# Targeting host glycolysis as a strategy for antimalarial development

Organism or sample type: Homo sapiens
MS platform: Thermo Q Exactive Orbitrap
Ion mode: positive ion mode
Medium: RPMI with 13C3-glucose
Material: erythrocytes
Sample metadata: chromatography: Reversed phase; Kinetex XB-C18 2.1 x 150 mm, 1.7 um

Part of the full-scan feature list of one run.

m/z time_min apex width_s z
125.986 1.02 4.1e6 5 1
152.036 1.02 3.7e6 5 1
79.019 1.02 3.6e6 9 -
83.040 1.02 2.5e6 6 -
141.051 1.02 2.4e6 6 1
95.045 1.02 2.3e6 6 -
70.014 1.02 2.1e6 5 -
101.031 1.02 2.0e6 5 -
101.026 1.02 2.0e6 5 1
94.546 1.02 1.9e6 6 -
143.997 1.02 1.7e6 5 -
94.547 1.02 1.4e6 6 -
167.013 1.02 1.3e6 5 -
188.023 1.02 1.0e6 5 1
83.015 1.02 8.7e5 5 -
74.531 1.02 7.5e5 5 -
89.524 1.02 7.3e5 5 -
88.024 1.02 7.2e5 44 -
146.996 1.02 7.0e5 5 -
97.992 1.02 6.8e5 9 -
164.067 1.02 6.2e5 5 -
85.089 1.02 5.6e5 7 -
244.947 1.02 5.4e5 4 -
93.603 1.02 4.8e5 7 -
192.062 1.02 4.6e5 5 -
84.038 1.02 4.6e5 5 -
203.076 1.02 4.6e5 4 -
98.551 1.02 4.1e5 5 -
177.024 1.02 3.5e5 4 -
255.939 1.02 3.5e5 4 -
128.019 1.03 5.2e7 5 1
110.009 1.03 2.0e7 3 1
100.025 1.03 1.6e7 5 1
105.004 1.03 1.1e7 3 1
71.030 1.03 8.8e6 5 -
242.000 1.03 7.2e6 4 1
82.015 1.03 7.2e6 5 1
129.020 1.03 6.6e6 5 1
86.993 1.03 5.0e6 3 1
218.984 1.03 5.0e6 4 1
146.030 1.03 3.8e6 4 1
118.035 1.03 3.1e6 5 1
111.010 1.03 2.6e6 5 1
165.007 1.03 2.2e6 5 1
132.998 1.03 1.9e6 3 -
84.960 1.03 1.8e6 4 -
223.989 1.03 1.8e6 4 1
265.016 1.03 1.7e6 4 1
72.029 1.03 1.4e6 5 -
200.973 1.03 1.3e6 4 1
156.014 1.03 1.3e6 4 1
71.530 1.03 1.2e6 5 -
102.971 1.03 1.2e6 4 -
169.046 1.03 9.0e5 5 -
216.951 1.03 8.8e5 4 -
145.035 1.03 8.4e5 5 -
142.035 1.03 8.1e5 5 -
91.543 1.03 7.9e5 7 -
72.082 1.03 7.4e5 7 -
77.009 1.03 7.3e5 4 -
68.983 1.03 6.7e5 4 -
239.967 1.03 6.3e5 4 -
158.165 1.03 5.5e5 8 -
286.958 1.03 5.2e5 4 -
80.035 1.03 5.1e5 5 -
174.025 1.03 4.7e5 4 -
163.045 1.03 4.7e5 4 -
114.988 1.03 4.2e5 3 -
71.532 1.03 4.0e5 5 -
257.977 1.03 3.9e5 4 -
160.046 1.03 3.8e5 5 -
234.961 1.03 3.7e5 4 -
137.012 1.03 3.7e5 5 -
161.030 1.03 3.5e5 5 -
159.014 1.03 3.4e5 5 -
168.444 1.03 3.4e5 7 -
149.030 1.03 3.2e5 5 -
120.981 1.03 3.1e5 5 -
249.926 1.03 3.0e5 4 -
165.051 1.03 3.0e5 5 -
221.931 1.03 2.9e5 4 -
82.538 1.04 3.3e7 6 1
112.113 1.04 2.1e6 7 1
84.082 1.04 1.1e6 7 -
74.033 1.04 5.9e5 5 -
157.170 1.04 3.2e5 4 -
203.223 1.05 1.4e7 5 1
129.139 1.05 4.3e6 5 1
147.113 1.05 4.1e6 5 1
133.097 1.05 3.2e6 5 1
116.071 1.05 2.7e6 5 -
130.086 1.05 2.1e6 5 -
215.223 1.05 1.7e6 7 1
271.188 1.05 1.2e6 7 1
301.141 1.05 8.3e5 11 -
268.960 1.05 5.0e5 4 -
201.072 1.05 3.9e5 4 -
146.165 1.06 1.1e7 7 1
156.077 1.06 1.8e6 5 -
157.084 1.06 1.7e6 11 1
318.937 1.06 5.0e5 4 -
70.066 1.06 4.2e5 6 -
171.099 1.06 3.1e5 7 -
334.911 1.06 3.0e5 4 -
122.925 1.07 9.5e6 2 -
204.957 1.07 9.5e5 5 -
288.918 1.08 1.7e6 5 1
304.892 1.08 1.4e6 5 1
272.944 1.08 1.4e6 4 1
356.906 1.08 8.4e5 5 1
424.893 1.08 8.1e5 5 1
236.905 1.08 5.7e5 5 -
99.532 1.08 4.8e5 31 -
340.932 1.08 4.5e5 4 -
492.881 1.08 4.5e5 5 -
408.919 1.08 3.7e5 4 -
245.078 1.08 3.7e5 8 -
560.868 1.08 3.2e5 4 -
101.004 1.09 4.1e6 10 1
239.162 1.09 1.6e6 10 -
320.866 1.09 1.1e6 5 1
440.867 1.09 8.7e5 5 1
372.880 1.09 7.4e5 5 -
456.841 1.09 6.9e5 4 -
122.058 1.09 6.7e5 10 -
508.855 1.09 5.3e5 4 -
524.829 1.09 4.5e5 4 -
388.854 1.09 4.3e5 4 -
592.816 1.09 4.1e5 4 -
576.842 1.09 4.1e5 4 -
660.803 1.09 4.0e5 4 -
644.829 1.09 3.6e5 4 -
90.977 1.10 6.2e6 6 -
158.964 1.10 2.1e6 6 -
177.061 1.10 6.4e5 6 -
116.977 1.10 5.9e5 8 -
233.078 1.10 4.3e5 10 -
191.077 1.10 3.7e5 5 -
472.816 1.10 3.5e5 4 -
676.778 1.10 3.3e5 3 -
153.100 1.10 3.2e5 7 -
169.095 1.10 3.0e5 6 -
650.849 1.10 3.0e5 5 -
226.951 1.11 4.8e6 6 -
514.875 1.11 9.1e5 5 -
193.035 1.11 7.1e5 5 -
362.926 1.11 5.5e5 5 -
734.811 1.11 5.2e5 5 -
430.914 1.11 4.6e5 5 -
802.798 1.11 3.3e5 5 -
122.925 1.12 3.9e7 4 1
462.861 1.12 4.1e6 5 1
189.160 1.12 3.3e6 5 1
378.900 1.12 2.4e6 5 1
530.849 1.12 2.1e6 4 1
614.810 1.12 2.1e6 5 1
446.887 1.12 1.9e6 5 1
698.771 1.12 1.9e6 3 1
682.797 1.12 1.4e6 4 1
598.836 1.12 1.3e6 4 1
766.759 1.12 1.3e6 4 1
750.785 1.12 9.8e5 4 1
850.720 1.12 9.8e5 3 1
834.746 1.12 8.8e5 4 1
666.823 1.12 7.8e5 5 -
396.872 1.12 7.0e5 4 -
818.772 1.12 5.8e5 4 -
582.862 1.12 5.1e5 5 -
209.009 1.12 4.1e5 5 -
886.759 1.12 3.0e5 5 -
274.873 1.14 2.7e7 4 -
258.899 1.14 2.5e7 5 -
242.925 1.14 1.7e7 5 -
190.912 1.14 1.0e7 5 -
290.847 1.14 8.5e6 4 -
206.886 1.14 7.4e6 4 -
410.848 1.14 7.2e6 4 -
478.835 1.14 6.3e6 5 1
276.871 1.14 5.6e6 4 -
494.809 1.14 5.4e6 4 -
106.951 1.14 5.4e6 5 -
394.874 1.14 5.3e6 5 -
426.822 1.14 5.1e6 4 -
342.860 1.14 4.5e6 4 -
326.887 1.14 3.8e6 5 -
174.938 1.14 3.8e6 5 -
260.897 1.14 3.5e6 5 -
562.797 1.14 3.2e6 4 -
546.823 1.14 3.1e6 5 1
510.783 1.14 2.8e6 4 -
358.834 1.14 2.5e6 4 -
630.784 1.14 2.4e6 4 1
292.845 1.14 2.4e6 4 -
208.884 1.14 1.7e6 4 -
310.913 1.14 1.5e6 5 -
192.910 1.14 1.5e6 5 -
496.807 1.14 1.4e6 4 -
442.796 1.14 1.4e6 4 -
782.732 1.14 1.4e6 3 1
428.820 1.14 1.4e6 4 -
